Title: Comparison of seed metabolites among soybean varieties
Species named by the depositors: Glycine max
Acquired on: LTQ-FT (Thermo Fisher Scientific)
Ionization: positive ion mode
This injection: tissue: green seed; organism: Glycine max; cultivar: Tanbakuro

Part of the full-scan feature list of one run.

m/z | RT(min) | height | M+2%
1494.800 | 25.07 | 1.3e3 | -
1289.502 | 25.07 | 1.2e3 | -
1102.580 | 25.07 | 9.4e2 | -
1119.554 | 25.17 | 9.0e2 | -
973.501 | 25.22 | 1.2e3 | -
470.358 | 25.22 | 8.4e2 | -
810.873 | 25.26 | 2.1e3 | -
1124.710 | 25.26 | 1.0e3 | -
596.293 | 25.30 | 2.8e3 | -
378.016 | 25.30 | 2.1e3 | -
1104.706 | 25.30 | 1.1e3 | -
812.422 | 25.30 | 1.1e3 | -
784.954 | 25.30 | 9.4e2 | -
267.236 | 25.30 | 8.2e2 | -
1191.544 | 25.35 | 2.0e3 | -
376.048 | 25.35 | 1.7e3 | -
380.022 | 25.35 | 1.4e3 | -
378.055 | 25.35 | 9.6e2 | -
1075.491 | 25.39 | 4.3e3 | -
382.030 | 25.39 | 1.0e3 | -
1177.567 | 25.48 | 3.9e3 | -
376.019 | 25.48 | 2.0e3 | -
551.352 | 25.48 | 1.7e3 | -
811.444 | 25.48 | 9.4e2 | -
1132.741 | 25.52 | 1.4e3 | -
224.186 | 25.52 | 1.1e3 | -
1396.147 | 25.57 | 2.2e3 | -
960.524 | 25.57 | 1.7e3 | -
975.518 | 25.63 | 5.0e3 | -
1287.605 | 25.63 | 3.7e3 | -
810.394 | 25.63 | 2.3e3 | -
698.293 | 25.63 | 1.1e3 | -
1118.597 | 25.63 | 1.1e3 | -
625.251 | 25.63 | 1.0e3 | -
235.186 | 25.63 | 9.8e2 | -
235.188 | 25.63 | 9.0e2 | -
1133.746 | 25.72 | 1.1e3 | -
1091.565 | 25.81 | 2.1e3 | -
376.019 | 25.81 | 2.0e3 | -
690.327 | 25.81 | 1.8e3 | -
1139.743 | 25.81 | 8.5e2 | -
813.355 | 25.85 | 2.2e3 | -
1121.733 | 25.85 | 1.1e3 | -
363.655 | 25.90 | 3.9e3 | -
363.660 | 25.90 | 3.1e3 | -
363.925 | 25.90 | 2.1e3 | -
1161.571 | 25.95 | 4.3e3 | -
630.306 | 25.95 | 3.7e3 | -
1379.652 | 25.95 | 3.5e3 | -
1045.560 | 25.95 | 2.4e3 | -
381.036 | 25.95 | 2.2e3 | -
363.919 | 25.95 | 1.2e3 | -
378.050 | 26.00 | 9.9e2 | -
540.612 | 26.04 | 3.6e3 | -
698.293 | 26.09 | 3.9e3 | -
376.018 | 26.09 | 2.0e3 | -
698.848 | 26.09 | 1.5e3 | -
522.361 | 26.09 | 1.3e3 | -
811.394 | 26.09 | 9.9e2 | -
469.340 | 26.09 | 9.0e2 | -
236.177 | 26.09 | 7.8e2 | -
719.798 | 26.14 | 3.4e3 | -
719.761 | 26.14 | 1.6e3 | -
633.293 | 26.19 | 4.1e3 | -
719.851 | 26.19 | 2.8e3 | -
382.029 | 26.23 | 1.2e3 | -
1331.629 | 26.28 | 4.5e3 | -
810.895 | 26.28 | 1.2e3 | -
1102.579 | 26.28 | 9.8e2 | -
609.267 | 26.33 | 1.8e3 | -
1124.681 | 26.37 | 2.9e3 | -
1123.708 | 26.37 | 1.8e3 | -
551.854 | 26.37 | 1.7e3 | -
235.173 | 26.37 | 1.7e3 | -
559.353 | 26.37 | 9.2e2 | -
609.255 | 26.42 | 3.4e3 | -
265.138 | 26.42 | 2.9e3 | -
959.523 | 26.42 | 2.8e3 | -
378.016 | 26.42 | 2.2e3 | -
376.019 | 26.42 | 2.1e3 | -
1119.778 | 26.42 | 2.0e3 | -
236.184 | 26.42 | 1.8e3 | -
690.295 | 26.42 | 1.7e3 | -
378.046 | 26.42 | 1.3e3 | -
265.133 | 26.42 | 1.1e3 | -
811.375 | 26.42 | 1.1e3 | -
470.358 | 26.42 | 1.1e3 | -
1124.735 | 26.42 | 8.1e2 | -
282.170 | 26.46 | 3.3e3 | -
265.146 | 26.46 | 3.0e3 | -
265.139 | 26.46 | 2.7e3 | -
873.418 | 26.46 | 2.4e3 | -
810.850 | 26.46 | 1.1e3 | -
625.248 | 26.46 | 9.4e2 | -
304.641 | 26.51 | 1.3e3 | -
1139.615 | 26.51 | 1.2e3 | -
224.185 | 26.51 | 8.2e2 | -
469.354 | 26.55 | 3.1e3 | -
609.229 | 26.55 | 1.6e3 | -
810.942 | 26.59 | 2.1e3 | -
1104.706 | 26.59 | 1.0e3 | -
405.448 | 26.59 | 8.3e2 | -
1233.697 | 26.69 | 1.1e3 | -
1234.096 | 26.73 | 3.5e3 | -
496.340 | 26.73 | 1.6e3 | -
1233.437 | 26.73 | 1.0e3 | -
522.355 | 26.78 | 3.1e3 | -
811.444 | 26.78 | 9.3e2 | -
1119.854 | 26.78 | 8.4e2 | -
559.855 | 26.78 | 8.3e2 | -
1329.615 | 26.83 | 3.8e3 | -
1233.491 | 26.83 | 1.6e3 | -
611.288 | 26.83 | 1.4e3 | -
810.349 | 26.83 | 1.3e3 | -
1120.789 | 26.83 | 9.1e2 | -
617.300 | 26.87 | 4.4e3 | -
813.464 | 26.87 | 2.5e3 | -
625.291 | 26.87 | 9.3e2 | -
810.441 | 26.92 | 2.2e3 | -
1119.555 | 26.92 | 9.7e2 | -
1140.657 | 26.97 | 5.2e3 | -
626.280 | 26.97 | 1.8e3 | -
810.897 | 26.97 | 1.4e3 | -
376.054 | 26.97 | 8.4e2 | -
1119.693 | 27.01 | 2.0e3 | -
610.246 | 27.01 | 9.1e2 | -
659.280 | 27.06 | 2.0e3 | -
1318.499 | 27.06 | 1.3e3 | -
522.362 | 27.06 | 1.3e3 | -
377.044 | 27.06 | 1.1e3 | -
188.017 | 27.06 | 9.0e2 | -
610.233 | 27.06 | 8.4e2 | -
378.016 | 27.11 | 2.5e3 | -
659.328 | 27.11 | 1.9e3 | -
659.843 | 27.11 | 1.3e3 | -
810.828 | 27.11 | 1.2e3 | -
1119.645 | 27.11 | 1.1e3 | -
659.266 | 27.11 | 9.8e2 | -
1118.774 | 27.15 | 2.6e3 | -
1119.817 | 27.15 | 1.5e3 | -
188.019 | 27.15 | 8.0e2 | -
959.522 | 27.20 | 2.7e3 | -
236.184 | 27.20 | 2.1e3 | -
1118.552 | 27.20 | 1.5e3 | -
1102.618 | 27.20 | 1.2e3 | -
266.232 | 27.24 | 1.8e3 | -
1102.537 | 27.24 | 1.2e3 | -
1099.545 | 27.24 | 1.2e3 | -
609.267 | 27.29 | 1.9e3 | -
497.343 | 27.29 | 1.9e3 | -
249.206 | 27.29 | 1.6e3 | -
1101.828 | 27.29 | 9.8e2 | -
1085.521 | 27.33 | 3.6e3 | -
376.032 | 27.33 | 2.0e3 | -
1233.388 | 27.33 | 1.8e3 | -
1061.553 | 27.33 | 1.3e3 | -
608.274 | 27.33 | 1.0e3 | -
379.030 | 27.33 | 8.4e2 | -
1085.600 | 27.38 | 2.9e3 | -
496.340 | 27.38 | 2.4e3 | -
1085.638 | 27.38 | 2.2e3 | -
1085.477 | 27.38 | 2.1e3 | -
1234.658 | 27.38 | 1.9e3 | -
541.281 | 27.38 | 1.8e3 | -
610.259 | 27.38 | 1.5e3 | -
617.273 | 27.38 | 1.4e3 | -
1102.579 | 27.38 | 1.0e3 | -
559.343 | 27.38 | 7.8e2 | -
379.039 | 27.43 | 3.3e3 | -
695.465 | 27.43 | 1.3e3 | -
604.202 | 27.47 | 3.9e3 | -
1132.742 | 27.47 | 1.7e3 | -
1119.837 | 27.47 | 8.6e2 | -
224.186 | 27.52 | 1.3e3 | -
359.912 | 27.61 | 2.0e3 | -
975.422 | 27.61 | 2.0e3 | -
719.368 | 27.66 | 5.2e3 | -
1437.447 | 27.66 | 3.7e3 | -
1437.372 | 27.66 | 3.7e3 | -
975.453 | 27.66 | 3.3e3 | -
1439.101 | 27.66 | 3.3e3 | -
331.102 | 27.66 | 3.2e3 | -
975.388 | 27.66 | 2.8e3 | -
504.172 | 27.66 | 2.6e3 | -
718.795 | 27.66 | 2.4e3 | -
975.554 | 27.66 | 2.3e3 | -
1439.454 | 27.66 | 2.3e3 | -
359.662 | 27.66 | 2.2e3 | -
1102.616 | 27.66 | 1.6e3 | -
718.815 | 27.66 | 1.5e3 | -
1107.606 | 27.66 | 1.4e3 | -
810.483 | 27.66 | 9.4e2 | -
1446.171 | 27.70 | 3.9e3 | -
720.320 | 27.70 | 2.6e3 | -
976.556 | 27.70 | 2.6e3 | -
975.586 | 27.70 | 2.5e3 | -
1107.647 | 27.70 | 1.6e3 | -
378.015 | 27.74 | 2.5e3 | -
719.885 | 27.74 | 1.5e3 | -
188.017 | 27.79 | 9.7e2 | -
378.040 | 27.84 | 3.5e3 | -
236.184 | 27.84 | 2.7e3 | -
380.022 | 27.84 | 1.7e3 | -
756.555 | 27.84 | 1.2e3 | -
382.029 | 27.84 | 1.2e3 | -
1171.558 | 27.88 | 2.9e3 | -
810.394 | 27.88 | 1.6e3 | -
625.295 | 27.88 | 8.5e2 | -
235.177 | 27.98 | 2.1e3 | -
1101.826 | 27.98 | 1.0e3 | -
1091.566 | 28.02 | 3.8e3 | -
711.855 | 28.02 | 2.6e3 | -
712.357 | 28.02 | 9.5e2 | -
1422.810 | 28.07 | 5.2e3 | -
1430.176 | 28.07 | 3.9e3 | -
1363.658 | 28.07 | 2.5e3 | -
376.019 | 28.07 | 2.4e3 | -
959.460 | 28.07 | 2.3e3 | -
1422.376 | 28.07 | 1.7e3 | -
378.046 | 28.07 | 1.5e3 | -
1421.453 | 28.07 | 1.3e3 | -
704.326 | 28.12 | 4.0e3 | -
266.233 | 28.12 | 2.1e3 | -
379.031 | 28.12 | 9.3e2 | -
380.043 | 28.17 | 1.5e3 | -
1253.159 | 28.17 | 9.4e2 | -
1083.583 | 28.21 | 3.6e3 | -
1084.625 | 28.21 | 1.9e3 | -
235.174 | 28.21 | 1.9e3 | -
1139.701 | 28.21 | 1.0e3 | -
1119.639 | 28.21 | 1.0e3 | -
376.053 | 28.21 | 9.6e2 | -
198.185 | 28.21 | 9.1e2 | -
377.041 | 28.26 | 2.5e3 | -
378.016 | 28.26 | 2.4e3 | -
609.267 | 28.26 | 1.7e3 | -
551.855 | 28.26 | 1.5e3 | -
1139.562 | 28.26 | 8.4e2 | -
308.000 | 28.26 | 7.9e2 | -
1101.576 | 28.31 | 1.4e3 | -
1102.618 | 28.31 | 1.3e3 | -
1119.555 | 28.31 | 8.4e2 | -
376.019 | 28.35 | 2.3e3 | -
609.229 | 28.35 | 1.4e3 | -
625.291 | 28.35 | 9.5e2 | -
609.255 | 28.39 | 3.6e3 | -
687.303 | 28.39 | 2.3e3 | -
1101.786 | 28.39 | 2.2e3 | -
1118.858 | 28.39 | 1.1e3 | -
470.357 | 28.39 | 1.1e3 | -
1140.619 | 28.39 | 9.9e2 | -
1363.656 | 28.44 | 3.2e3 | -
1373.585 | 28.44 | 2.8e3 | -
376.024 | 28.44 | 2.0e3 | -
343.653 | 28.44 | 1.7e3 | -
625.250 | 28.44 | 1.2e3 | -
687.777 | 28.44 | 1.0e3 | -
117.589 | 28.44 | 8.7e2 | -
1123.706 | 28.49 | 1.4e3 | -
1133.742 | 28.49 | 1.4e3 | -
626.279 | 28.49 | 1.3e3 | -
1102.580 | 28.49 | 1.3e3 | -
1103.671 | 28.49 | 1.1e3 | -
378.016 | 28.58 | 1.9e3 | -
1147.759 | 28.58 | 1.1e3 | -
1123.735 | 28.58 | 9.9e2 | -
405.203 | 28.58 | 7.9e2 | -
380.012 | 28.58 | 7.8e2 | -
1273.626 | 28.62 | 1.6e3 | -
304.641 | 28.62 | 1.5e3 | -
939.496 | 28.67 | 3.1e3 | -
637.316 | 28.67 | 1.8e3 | -
1121.732 | 28.67 | 1.1e3 | -
1140.707 | 28.67 | 9.6e2 | -
943.528 | 28.76 | 3.2e3 | -
249.206 | 28.76 | 1.8e3 | -
811.374 | 28.76 | 1.2e3 | -
405.448 | 28.76 | 1.1e3 | -
188.017 | 28.76 | 1.0e3 | -
540.591 | 28.76 | 7.9e2 | -
505.171 | 28.80 | 4.7e3 | -
1087.538 | 28.80 | 4.2e3 | -
1123.677 | 28.80 | 4.0e3 | 29
810.827 | 28.80 | 1.4e3 | -
1123.593 | 28.80 | 1.1e3 | -
611.288 | 28.80 | 1.1e3 | -
1139.743 | 28.80 | 1.1e3 | -
610.233 | 28.80 | 9.8e2 | -
1083.584 | 28.85 | 2.0e3 | -
266.234 | 28.85 | 1.3e3 | -
1083.505 | 28.90 | 2.4e3 | -
1083.466 | 28.90 | 2.0e3 | -
580.334 | 28.90 | 1.5e3 | -
810.371 | 28.94 | 2.6e3 | -
1132.742 | 28.94 | 2.6e3 | -
1101.636 | 28.94 | 1.6e3 | -
1101.550 | 28.98 | 3.4e3 | -
376.019 | 28.98 | 2.5e3 | -
607.266 | 28.98 | 1.5e3 | -
686.315 | 29.03 | 5.1e3 | -
1104.707 | 29.13 | 2.1e3 | -
331.102 | 29.13 | 2.0e3 | -
638.264 | 29.13 | 1.8e3 | -
813.374 | 29.13 | 1.5e3 | -
405.197 | 29.13 | 1.2e3 | -
1118.598 | 29.13 | 8.2e2 | -
378.040 | 29.17 | 3.3e3 | -
1276.882 | 29.17 | 2.7e3 | -
1277.725 | 29.17 | 2.7e3 | -
1276.785 | 29.17 | 2.2e3 | -
1276.849 | 29.17 | 2.1e3 | -
379.042 | 29.17 | 1.8e3 | -
378.029 | 29.17 | 1.8e3 | -
1101.576 | 29.17 | 1.6e3 | -
813.398 | 29.17 | 1.5e3 | -
813.442 | 29.17 | 1.3e3 | -
376.009 | 29.17 | 8.0e2 | -
1275.883 | 29.21 | 4.6e3 | -
638.322 | 29.21 | 4.3e3 | -
1277.502 | 29.21 | 4.0e3 | -
637.776 | 29.21 | 3.6e3 | -
638.336 | 29.21 | 3.2e3 | -
813.419 | 29.21 | 3.0e3 | -
504.172 | 29.21 | 2.5e3 | -
1277.684 | 29.21 | 2.4e3 | -
1275.339 | 29.21 | 2.2e3 | -
1494.847 | 29.21 | 2.0e3 | -
1101.532 | 29.21 | 1.5e3 | -
379.030 | 29.21 | 1.2e3 | -
610.211 | 29.21 | 1.0e3 | -
1285.240 | 29.21 | 9.6e2 | -
638.249 | 29.26 | 2.2e3 | -
1119.819 | 29.26 | 1.9e3 | -
1119.639 | 29.31 | 1.4e3 | -
810.484 | 29.31 | 1.2e3 | -
304.637 | 29.35 | 1.2e3 | -
811.445 | 29.35 | 1.0e3 | -
609.307 | 29.40 | 2.3e3 | -
810.395 | 29.40 | 1.8e3 | -
810.962 | 29.45 | 1.4e3 | -
1139.744 | 29.45 | 8.9e2 | -
377.045 | 29.45 | 8.0e2 | -
1141.660 | 29.49 | 2.5e3 | -
1123.707 | 29.49 | 2.1e3 | -
810.440 | 29.54 | 2.0e3 | -
1119.781 | 29.54 | 1.4e3 | -
376.019 | 29.58 | 2.3e3 | -
1245.550 | 29.62 | 3.8e3 | -
1103.619 | 29.62 | 8.8e2 | -
1262.619 | 29.67 | 4.9e3 | -
249.206 | 29.67 | 2.0e3 | -
783.412 | 29.67 | 1.7e3 | -
1057.560 | 29.72 | 4.5e3 | -
610.307 | 29.72 | 8.7e2 | -
378.016 | 29.77 | 2.3e3 | -
551.854 | 29.77 | 2.0e3 | -
382.029 | 29.77 | 9.6e2 | -
959.461 | 29.81 | 5.0e3 | -
469.354 | 29.81 | 3.7e3 | -
1053.528 | 29.81 | 2.1e3 | -
960.498 | 29.81 | 1.8e3 | -
611.287 | 29.81 | 1.2e3 | -
625.249 | 29.81 | 8.2e2 | -
941.512 | 29.86 | 4.3e3 | -
1120.755 | 29.86 | 1.9e3 | -
960.433 | 29.86 | 1.1e3 | -
1139.702 | 29.86 | 9.8e2 | -
266.224 | 29.86 | 8.9e2 | -
810.942 | 29.90 | 1.8e3 | -
1132.741 | 29.95 | 2.5e3 | -
1118.855 | 29.95 | 1.3e3 | -
810.851 | 29.95 | 1.2e3 | -
1085.556 | 29.95 | 9.7e2 | -
559.352 | 29.95 | 9.1e2 | -
559.342 | 29.95 | 8.9e2 | -
1103.751 | 29.99 | 1.1e3 | -
266.232 | 30.04 | 2.1e3 | -
702.506 | 30.04 | 1.1e3 | -
1073.477 | 30.08 | 3.2e3 | -
1073.399 | 30.08 | 2.4e3 | -
1073.597 | 30.08 | 2.2e3 | -
380.026 | 30.08 | 1.5e3 | -
469.339 | 30.08 | 8.3e2 | -
1045.638 | 30.13 | 4.1e3 | 45
188.017 | 30.13 | 1.0e3 | -
522.762 | 30.17 | 4.4e3 | -
1046.523 | 30.17 | 3.9e3 | -
522.772 | 30.17 | 2.8e3 | -
1102.580 | 30.17 | 1.1e3 | -
1140.616 | 30.17 | 8.9e2 | -
377.041 | 30.21 | 2.0e3 | -
925.518 | 30.21 | 1.5e3 | -
1045.382 | 30.21 | 1.4e3 | -
1118.597 | 30.21 | 1.2e3 | -
1123.734 | 30.26 | 8.4e2 | -
1125.684 | 30.30 | 1.3e3 | -
1140.744 | 30.30 | 8.0e2 | -
379.040 | 30.35 | 2.3e3 | -
376.019 | 30.35 | 2.1e3 | -
1316.638 | 30.35 | 2.0e3 | -
